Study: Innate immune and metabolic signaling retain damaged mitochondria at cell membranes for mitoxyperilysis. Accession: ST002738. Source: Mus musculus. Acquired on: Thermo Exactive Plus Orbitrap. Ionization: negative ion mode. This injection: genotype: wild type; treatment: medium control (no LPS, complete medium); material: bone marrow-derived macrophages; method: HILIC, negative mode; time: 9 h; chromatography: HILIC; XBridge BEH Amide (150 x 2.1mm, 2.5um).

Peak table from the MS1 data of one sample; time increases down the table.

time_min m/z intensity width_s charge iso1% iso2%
8.56 169.834 8.8e5 22 - - -
8.56 349.106 5.2e5 22 1 14 28
8.56 171.832 2.2e5 22 - - -
8.56 449.174 2.0e5 10 - - -
8.56 325.129 1.6e5 22 - - -
8.56 119.947 1.4e5 24 - - -
8.56 398.104 1.2e5 22 - - -
8.56 238.031 9.9e4 22 - - -
8.56 225.796 8.1e4 24 - - -
8.56 356.094 5.1e4 20 - - -
8.56 744.558 4.6e4 17 1 65 -
8.56 820.566 4.3e4 15 - - -
8.60 712.472 2.2e5 17 1 43 28
8.60 103.040 2.2e5 15 - - -
8.60 221.801 1.5e5 17 - - -
8.60 223.798 1.5e5 17 - - -
8.60 152.884 9.3e4 20 - - -
8.60 374.175 7.5e4 10 - - -
8.60 121.944 4.1e4 15 - - -
8.64 410.152 4.8e4 12 - - -
8.68 163.840 1.4e6 10 - - -
8.68 165.837 1.3e6 10 - - -
8.68 161.842 1.2e6 10 - - -
8.68 159.845 1.1e6 10 - - -
8.68 164.836 5.9e5 10 - - -
8.68 138.860 5.4e5 22 - - -
8.68 219.855 4.7e5 17 - - -
8.68 221.852 4.7e5 15 - - -
8.68 406.198 3.5e5 17 1 22 -
8.68 96.922 3.3e5 20 - - -
8.68 167.835 2.9e5 10 - - -
8.68 442.175 2.5e5 15 1 23 33
8.68 201.802 2.5e5 10 - - -
8.68 225.934 2.0e5 10 - - -
8.68 201.889 2.0e5 10 - - -
8.68 70.946 1.9e5 15 - - -
8.68 72.943 1.4e5 17 - - -
8.68 243.900 1.3e5 10 - - -
8.68 293.055 1.3e5 17 - - -
8.68 193.816 1.1e5 10 - - -
8.68 223.849 1.0e5 15 - - -
8.68 245.897 9.1e4 7 - - -
8.68 203.886 8.5e4 7 - - -
8.68 142.973 6.8e4 10 - - -
8.68 158.847 6.3e4 15 - - -
8.68 336.052 6.0e4 12 - - -
8.68 261.134 5.1e4 22 - - -
8.76 309.092 1.2e6 10 1 13 -
8.76 220.065 1.1e6 10 - - -
8.76 74.024 6.5e5 10 - - -
8.76 228.043 5.5e5 7 - - -
8.76 404.186 3.9e5 10 - - -
8.76 71.013 3.2e5 15 - - -
8.76 275.104 2.9e5 10 - - -
8.76 230.040 1.4e5 10 - - -
8.76 137.987 9.2e4 15 - - -
8.76 188.035 5.7e4 7 - - -
8.76 245.103 5.2e4 22 - - -
8.80 807.506 1.2e6 17 1 47 15
8.80 172.098 6.1e5 10 - - -
8.80 859.540 5.4e5 41 1 53 -
8.80 201.113 5.4e5 19 1 9 -
8.80 438.170 5.2e5 10 1 24 -
8.80 75.008 5.2e5 10 - - -
8.80 805.491 2.5e5 17 1 47 -
8.80 847.539 1.6e5 22 1 58 -
8.80 821.522 1.6e5 17 1 37 -
8.80 849.555 1.5e5 22 1 48 -
8.80 233.103 1.1e5 17 - - -
8.80 249.978 1.0e5 15 - - -
8.80 297.134 8.9e4 17 - - -
8.80 175.098 8.4e4 12 - - -
8.80 831.506 8.4e4 19 1 52 -
8.80 821.558 8.2e4 27 - - -
8.80 98.061 7.9e4 19 - - -
8.80 184.098 7.7e4 12 - - -
8.80 189.113 7.0e4 27 - - -
8.80 130.015 5.0e4 27 - - -
8.80 203.129 4.7e4 14 - - -
8.80 819.506 4.6e4 14 - - -
8.80 85.066 4.1e4 15 - - -
8.80 69.034 4.1e4 22 - - -
8.84 129.056 1.1e6 15 1 4 -
8.84 158.082 8.8e5 14 1 5 -
8.84 117.929 8.7e5 19 1 6 -
8.84 134.047 4.6e5 15 - - -
8.84 159.066 3.9e5 24 1 6 -
8.84 165.056 3.9e5 17 - - -
8.84 88.004 3.7e5 15 - - -
8.84 71.050 3.6e5 10 - - -
8.84 101.024 3.2e5 17 - - -
8.84 145.087 2.4e5 17 - - -
8.84 152.996 2.4e5 17 - - -
8.84 356.103 2.0e5 15 - - -
8.84 241.996 1.8e5 10 - - -
8.84 118.927 1.8e5 22 - - -
8.84 97.030 1.8e5 10 - - -
8.84 199.098 1.6e5 17 - - -
8.84 137.024 1.6e5 29 - - -
8.84 296.082 1.6e5 15 - - -
8.84 325.184 1.6e5 32 - - -
8.84 144.045 1.3e5 24 - - -
8.84 417.241 1.2e5 19 - - -
8.84 245.043 1.1e5 19 - - -
8.84 398.266 1.1e5 12 - - -
8.84 311.169 1.1e5 68 1 29 -
8.84 779.476 1.0e5 17 - - -
8.84 620.294 9.0e4 24 - - -
8.84 339.200 8.9e4 46 - - -
8.84 128.035 8.9e4 19 - - -
8.84 621.307 8.5e4 29 - - -
8.84 135.045 7.7e4 19 - - -
8.84 305.248 7.1e4 17 - - -
8.84 255.995 6.8e4 22 - - -
8.84 138.986 6.8e4 12 - - -
8.84 297.244 6.2e4 22 - - -
8.84 114.020 5.8e4 17 - - -
8.84 161.082 5.5e4 14 - - -
8.84 147.012 5.3e4 19 - - -
8.84 159.103 5.3e4 22 - - -
8.84 93.034 4.8e4 17 - - -
8.84 199.007 4.6e4 49 - - -
8.84 441.241 4.4e4 10 - - -
8.88 283.264 1.4e6 17 1 17 -
8.88 121.030 9.4e5 19 1 4 -
8.88 281.249 8.1e5 15 1 15 -
8.88 169.087 4.0e5 17 - - -
8.88 87.045 3.8e5 17 - - -
8.88 157.123 3.6e5 17 - - -
8.88 303.233 3.1e5 15 1 17 -
8.88 143.071 2.8e5 15 - - -
8.88 265.075 2.6e5 17 - - -
8.88 89.024 2.3e5 17 - - -
8.88 101.061 2.2e5 15 - - -
8.88 171.103 2.0e5 17 - - -
8.88 233.155 1.9e5 273 - - -
8.88 307.098 1.8e5 17 - - -
8.88 233.028 1.8e5 32 - - -
8.88 157.087 1.8e5 15 - - -
8.88 72.993 1.7e5 22 - - -
8.88 171.139 1.6e5 17 - - -
8.88 149.061 1.5e5 17 - - -
8.88 143.108 1.1e5 15 - - -
8.88 129.092 1.1e5 17 - - -
8.88 267.090 9.8e4 17 - - -
8.88 155.071 9.6e4 19 - - -
8.88 439.225 9.1e4 22 - - -
8.88 173.118 9.0e4 19 - - -
8.88 149.028 8.3e4 19 - - -
8.88 185.155 7.0e4 15 - - -
8.88 199.170 6.9e4 15 - - -
8.88 241.217 6.9e4 15 - - -
8.88 269.248 6.8e4 12 - - -
8.88 253.217 6.7e4 12 - - -
8.88 241.012 6.6e4 27 - - -
8.88 156.912 6.3e4 12 - - -
8.88 127.040 6.2e4 24 - - -
8.88 114.038 5.9e4 12 - - -
8.88 130.931 5.9e4 10 - - -
8.88 213.186 5.8e4 15 - - -
8.88 216.055 5.8e4 29 - - -
8.88 270.007 5.5e4 34 - - -
8.88 231.978 5.3e4 15 - - -
8.88 147.066 4.7e4 22 - - -
8.88 269.212 4.3e4 12 - - -
8.88 136.991 4.1e4 22 - - -
8.92 60.017 8.9e5 17 - - -
8.92 155.002 5.0e5 17 - - -
8.92 61.018 4.5e5 17 - - -
8.92 119.017 3.0e5 15 - - -
8.92 341.197 1.5e5 17 - - -
8.92 133.051 1.5e5 22 - - -
8.92 197.043 1.2e5 15 - - -
8.92 227.202 1.1e5 15 - - -
8.92 185.112 9.4e4 15 - - -
8.92 115.076 9.4e4 15 - - -
8.92 180.034 9.2e4 29 - - -
8.92 179.056 9.1e4 12 - - -
8.92 183.103 7.8e4 15 - - -
8.92 179.038 7.7e4 15 - - -
8.92 265.148 7.3e4 63 - - -
8.92 158.061 6.8e4 24 - - -
8.92 190.051 6.8e4 19 - - -
8.92 185.118 6.4e4 17 - - -
8.92 227.129 5.1e4 29 - - -
8.92 307.078 5.0e4 15 - - -
8.92 96.960 4.7e4 17 - - -
8.92 80.965 4.5e4 34 - - -
8.92 205.160 4.4e4 15 - - -
8.96 131.035 8.5e5 22 - - -
8.96 157.051 2.6e5 15 - - -
8.96 99.045 2.3e5 22 - - -
8.96 200.986 1.7e5 19 - - -
8.96 111.009 1.6e5 12 - - -
8.96 165.019 7.9e4 29 - - -
8.96 598.308 7.7e4 19 - - -
8.96 143.035 7.6e4 22 - - -
8.96 158.939 7.0e4 22 - - -
8.96 113.061 4.8e4 19 - - -
8.96 74.007 4.5e4 29 - - -
9.00 215.051 3.9e5 110 - - -
9.00 187.098 2.8e5 29 - - -
9.00 241.083 1.5e5 15 - - -
9.00 116.972 1.3e5 15 - - -
9.00 96.977 1.1e5 17 - - -
9.00 192.034 1.1e5 24 - - -
9.00 186.978 7.6e4 12 - - -
9.00 228.944 5.3e4 22 - - -
9.00 123.012 4.6e4 39 - - -
9.04 369.068 3.4e5 12 1 19 32
9.04 391.050 7.9e4 12 - - -
9.04 137.036 4.6e4 49 - - -
9.08 230.950 9.9e4 15 - - -
9.08 202.028 5.4e4 20 - - -
9.08 125.036 4.9e4 34 - - -
9.12 255.088 5.1e4 29 - - -
9.16 171.832 2.0e5 22 - - -
9.16 152.940 5.8e4 20 - - -
9.16 623.418 5.3e4 46 - - -
9.20 152.884 1.5e5 46 - - -
9.25 172.098 8.7e4 15 - - -
9.25 313.119 5.6e4 37 - - -
9.29 169.834 6.9e5 49 - - -
9.29 167.837 6.5e5 24 - - -
9.29 248.080 3.8e5 32 2 19 -
9.29 119.947 1.4e5 61 - - -
9.29 215.033 8.6e4 63 - - -
9.29 97.066 8.3e4 12 - - -
9.29 173.829 7.1e4 59 - - -
9.29 379.143 5.0e4 24 - - -
9.33 303.138 1.1e6 15 1 11 3
9.33 309.091 2.9e5 17 1 14 -
9.37 449.174 3.8e5 10 - - -
9.37 339.115 3.2e5 15 - - -
9.37 307.098 3.0e5 10 - - -
9.37 438.170 1.4e5 17 1 19 -
9.37 165.837 1.1e5 22 - - -
9.37 341.112 9.9e4 17 - - -
9.37 163.839 8.2e4 24 - - -
9.37 182.046 5.8e4 12 - - -
9.37 497.167 5.6e4 22 - - -
9.41 167.837 4.1e5 10 - - -
9.41 134.061 3.5e5 15 - - -
9.41 559.305 8.7e4 15 - - -
9.41 164.840 7.8e4 22 - - -
9.41 245.096 5.3e4 15 - - -
9.41 154.881 5.0e4 51 - - -
9.41 214.028 4.9e4 15 - - -
9.41 327.067 4.1e4 150 - - -
9.45 96.922 5.1e5 49 - - -
9.45 557.289 5.1e5 12 1 37 -
9.45 535.304 4.4e5 12 1 25 -
9.45 537.319 3.2e5 15 1 31 -
9.45 70.946 1.7e5 32 - - -
9.45 72.943 1.5e5 34 - - -
9.45 208.002 1.2e5 12 - - -
9.45 277.119 6.4e4 12 - - -
9.45 271.041 5.1e4 78 - - -
9.45 140.976 4.6e4 22 - - -
9.45 130.996 4.2e4 54 - - -
9.49 533.288 3.3e5 15 1 24 -
9.49 531.272 2.8e5 15 1 27 -
9.49 204.067 1.6e5 51 - - -
9.49 150.887 1.6e5 49 - - -
9.49 523.304 1.3e5 15 1 31 -
9.49 300.039 1.3e5 81 - - -
9.49 245.093 1.1e5 25 - - -
9.49 453.177 6.3e4 20 - - -
9.49 342.078 5.0e4 73 - - -
9.53 511.304 8.0e5 12 1 27 -
9.53 349.106 3.6e5 20 1 14 31
9.53 315.058 1.4e5 27 - - -
9.53 398.266 1.2e5 17 - - -
9.53 293.054 9.5e4 39 - - -
9.53 317.055 4.7e4 25 - - -
9.57 197.808 1.4e6 10 - - -
9.57 195.811 9.6e5 10 - - -
9.57 188.093 8.3e5 17 1 6 -
9.57 160.842 7.9e5 10 - - -
9.57 162.839 7.4e5 10 1 13 19
9.57 199.805 6.2e5 10 - - -
9.57 159.845 3.6e5 22 - - -
9.57 161.842 3.3e5 22 - - -
9.57 71.050 2.6e5 15 - - -
9.57 567.248 2.3e5 12 1 31 38
9.57 219.855 1.8e5 10 - - -
9.57 221.852 1.6e5 22 - - -
9.57 171.832 1.3e5 37 - - -
9.57 529.257 9.1e4 12 - - -
9.57 241.072 8.7e4 24 2 41 -
9.57 201.802 8.4e4 20 - - -
9.57 69.034 5.9e4 15 - - -
9.61 507.273 1.1e6 12 1 25 -
9.61 392.183 8.7e5 15 1 20 -
9.61 337.123 6.2e5 15 1 14 -
9.61 360.160 5.3e5 17 1 14 -
9.61 396.137 3.2e5 17 1 17 36
9.61 428.159 1.9e5 15 1 21 35
9.61 373.100 1.5e5 15 - - -
9.61 398.104 1.4e5 108 - - -
9.61 497.289 7.9e4 12 - - -
9.61 184.098 7.7e4 27 - - -
9.61 235.072 6.3e4 15 - - -
9.61 209.046 6.1e4 12 - - -
9.61 153.033 5.3e4 10 - - -
9.61 375.097 4.8e4 17 - - -
9.61 268.801 4.6e4 42 - - -
9.61 779.476 4.3e4 20 - - -
9.65 87.009 1.1e6 29 - - -
9.65 495.273 3.3e5 10 1 31 -
9.65 394.144 2.8e5 15 1 19 -
9.65 430.121 2.3e5 15 1 21 38
9.65 514.284 1.4e5 17 1 33 -
9.65 734.537 9.9e4 49 1 50 31
9.65 130.957 7.9e4 61 - - -
9.65 179.035 6.7e4 37 - - -
9.65 505.257 6.7e4 12 - - -
9.65 128.999 6.4e4 56 - - -
9.65 170.082 6.1e4 12 - - -
9.65 367.133 6.0e4 17 - - -
9.65 121.944 5.2e4 56 - - -
9.65 400.101 4.8e4 78 - - -
9.69 167.837 5.6e5 24 - - -
9.69 289.102 5.0e5 15 - - -
9.69 158.082 2.5e5 32 - - -
9.69 255.114 2.3e5 15 - - -
9.69 353.118 2.2e5 15 1 18 -
9.69 351.139 1.4e5 17 - - -
9.69 746.515 1.3e5 10 - - -
9.69 389.094 8.2e4 15 - - -
9.69 208.935 4.2e4 24 - - -
9.69 775.553 4.2e4 10 - - -
9.73 748.534 1.5e5 15 1 63 -
9.73 750.549 9.3e4 15 - - -
9.73 479.241 6.9e4 15 - - -
9.78 722.516 2.7e5 12 1 51 -
9.78 221.801 2.2e5 59 - - -
9.78 381.149 1.1e5 32 - - -
9.78 724.532 7.8e4 12 - - -
9.78 295.119 4.3e4 56 - - -
9.82 243.135 8.6e5 15 1 9 -
9.82 176.039 3.4e5 22 - - -
9.82 820.566 2.4e5 10 1 34 32
9.82 726.547 1.3e5 17 1 50 -
9.82 270.117 1.2e5 51 - - -
9.82 225.796 9.6e4 66 - - -
9.82 134.047 8.6e4 24 - - -
9.82 766.543 7.0e4 10 - - -
9.82 279.112 6.3e4 12 - - -
9.82 600.227 5.0e4 12 - - -
9.82 92.975 4.3e4 12 - - -
9.82 284.055 4.2e4 51 - - -
9.86 794.551 5.3e5 12 1 40 30
9.86 142.051 3.0e5 15 - - -
9.86 148.044 3.0e5 15 - - -
9.86 792.536 1.9e5 10 1 45 -
9.86 164.840 1.3e5 15 - - -
9.86 564.250 1.1e5 15 1 27 -
9.86 169.992 1.0e5 41 - - -
9.86 698.516 8.1e4 15 1 55 -
9.86 226.031 7.7e4 12 - - -
9.86 780.572 6.6e4 17 - - -
9.90 277.060 1.3e6 59 1 9 28
9.90 128.018 8.6e5 15 - - -
9.90 766.520 4.7e5 12 1 47 27
9.90 700.532 3.9e5 17 1 45 13
9.90 126.002 3.2e5 17 - - -
9.90 172.007 2.6e5 15 - - -
9.90 455.241 1.4e5 12 - - -
9.90 376.134 8.9e4 12 - - -
9.90 241.083 7.2e4 22 - - -
9.90 818.595 7.0e4 12 - - -
9.90 412.111 6.9e4 10 - - -
9.90 83.991 5.6e4 17 - - -
9.94 498.289 1.2e6 15 1 24 -
9.94 136.892 1.2e6 81 - - -
9.94 89.024 8.4e5 20 - - -
9.94 307.098 4.3e5 10 - - -
9.94 135.895 3.8e5 66 - - -
9.94 449.174 3.7e5 10 - - -
9.94 742.541 2.7e5 12 1 48 -
9.94 145.051 2.1e5 20 - - -
9.94 146.025 1.4e5 44 - - -
9.94 132.900 1.3e5 86 - - -
9.94 149.028 1.2e5 51 - - -
9.94 378.149 1.2e5 15 - - -
9.94 672.499 1.2e5 12 1 36 -
9.94 473.218 1.1e5 12 - - -
9.94 738.487 1.0e5 10 - - -
9.94 219.087 9.7e4 15 - - -
9.94 201.088 9.4e4 20 - - -
9.94 770.532 6.1e4 7 - - -
9.94 442.175 4.5e4 10 - - -
9.98 526.165 9.0e5 17 1 29 4
9.98 740.503 3.9e5 10 1 34 20
9.98 223.798 2.2e5 56 - - -
9.98 716.526 1.9e5 15 1 42 -
9.98 744.558 1.3e5 17 1 53 -
9.98 714.511 9.9e4 12 - - -
9.98 137.892 9.6e4 83 - - -
